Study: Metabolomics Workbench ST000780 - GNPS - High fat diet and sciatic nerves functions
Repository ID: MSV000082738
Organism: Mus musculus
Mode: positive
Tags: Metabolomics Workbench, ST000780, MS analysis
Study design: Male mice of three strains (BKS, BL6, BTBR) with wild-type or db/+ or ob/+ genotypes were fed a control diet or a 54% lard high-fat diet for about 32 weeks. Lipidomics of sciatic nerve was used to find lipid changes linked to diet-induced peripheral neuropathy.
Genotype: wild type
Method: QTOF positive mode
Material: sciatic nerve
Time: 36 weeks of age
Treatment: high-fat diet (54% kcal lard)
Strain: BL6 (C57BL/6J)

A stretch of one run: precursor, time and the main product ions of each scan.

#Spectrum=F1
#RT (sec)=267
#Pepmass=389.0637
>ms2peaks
389.0623   55; 371.0532   186; 195.0363   999; 152.9886   25
134.9790   46; 116.9682   295

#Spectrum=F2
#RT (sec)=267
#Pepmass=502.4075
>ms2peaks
502.4006   999; 485.3512   144; 485.3157   38; 467.3907   56
467.2976   170; 415.1934   71; 405.3427   70; 361.2669   116
341.3036   241; 88.0769   398; 70.0722   22

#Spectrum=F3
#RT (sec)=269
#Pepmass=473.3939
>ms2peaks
473.3934   725; 413.2961   37; 279.0972   381; 237.0846   415
195.0403   697; 116.9685   138; 59.0633   999

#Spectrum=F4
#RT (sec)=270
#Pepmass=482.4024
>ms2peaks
482.4021   999; 465.3978   101; 465.3718   168; 464.3140   67
394.4068   41; 373.1118   150; 341.2923   153; 288.3192   18
283.1726   471; 239.1566   16; 177.1066   28; 177.0896   28
133.0838   198; 89.0621   59

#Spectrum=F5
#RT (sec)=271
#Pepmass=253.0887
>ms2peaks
253.0905   93; 195.0359   999; 152.9904   26; 134.9782   55
116.9681   638; 114.9527   20; 88.9371   21; 59.0629   406

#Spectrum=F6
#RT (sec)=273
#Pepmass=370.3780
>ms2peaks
370.3739   867; 353.3377   175; 353.2493   288; 338.3536   26
335.3036   51; 335.2119   26; 324.2984   100; 312.3320   74
311.2974   213; 310.1571   98; 195.0340   39; 121.0599   61
100.1110   158; 95.0877   27; 88.0749   48; 83.0879   51
59.0836   43; 59.0627   999

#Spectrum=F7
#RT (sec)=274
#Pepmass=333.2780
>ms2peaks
333.2743   999; 287.2405   132; 273.1870   258; 259.2440   189
241.2763   364; 195.0351   55; 194.9208   55; 194.9076   164
177.1590   104; 149.0603   48; 116.9702   106; 95.0850   76
79.0596   35

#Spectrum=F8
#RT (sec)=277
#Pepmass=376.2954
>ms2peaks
376.2937   999; 374.2705   114; 359.3155   471; 341.3475   16
341.3033   756; 341.2687   59; 285.2729   22; 267.2696   171
256.9653   58; 249.2630   35; 125.1321   24; 123.1159   20
95.0871   40; 85.1002   27; 81.0718   22; 71.0892   33
67.0558   16; 57.0720   25

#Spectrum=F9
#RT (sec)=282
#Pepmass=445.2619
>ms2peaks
445.2553   198; 428.2588   59; 427.3755   61; 427.2913   63
427.2481   999; 387.0982   25; 341.0148   60; 340.9929   25
261.0799   35; 247.0627   86; 207.0379   27; 195.0351   56
195.0017   42; 179.0008   161; 164.9863   92; 100.1121   29
59.0644   49

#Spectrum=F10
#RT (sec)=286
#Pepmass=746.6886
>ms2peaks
605.5506   34; 409.3294   999; 360.3239   445; 184.0739   79
125.1086   24

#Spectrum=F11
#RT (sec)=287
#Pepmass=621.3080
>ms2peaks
621.3065   999; 619.3201   16; 565.2465   350; 509.1841   539
453.1226   187; 433.1532   57; 397.0602   41; 377.0911   14
335.1776   123; 297.1249   18; 279.1147   123; 271.2063   90
243.1741   17; 241.1956   13; 241.0629   17; 223.0524   118
215.1435   39; 213.1641   14

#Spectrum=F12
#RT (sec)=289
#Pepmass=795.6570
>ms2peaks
795.6672   665; 778.6423   26; 778.6240   141; 759.5791   31
735.4630   30; 735.2711   96; 735.2432   198; 621.3322   47
621.3045   207; 483.3495   822; 409.3310   999; 337.2829   82
291.2192   29; 233.1770   100; 184.0736   38; 175.1181   45
117.0909   73; 59.0618   56
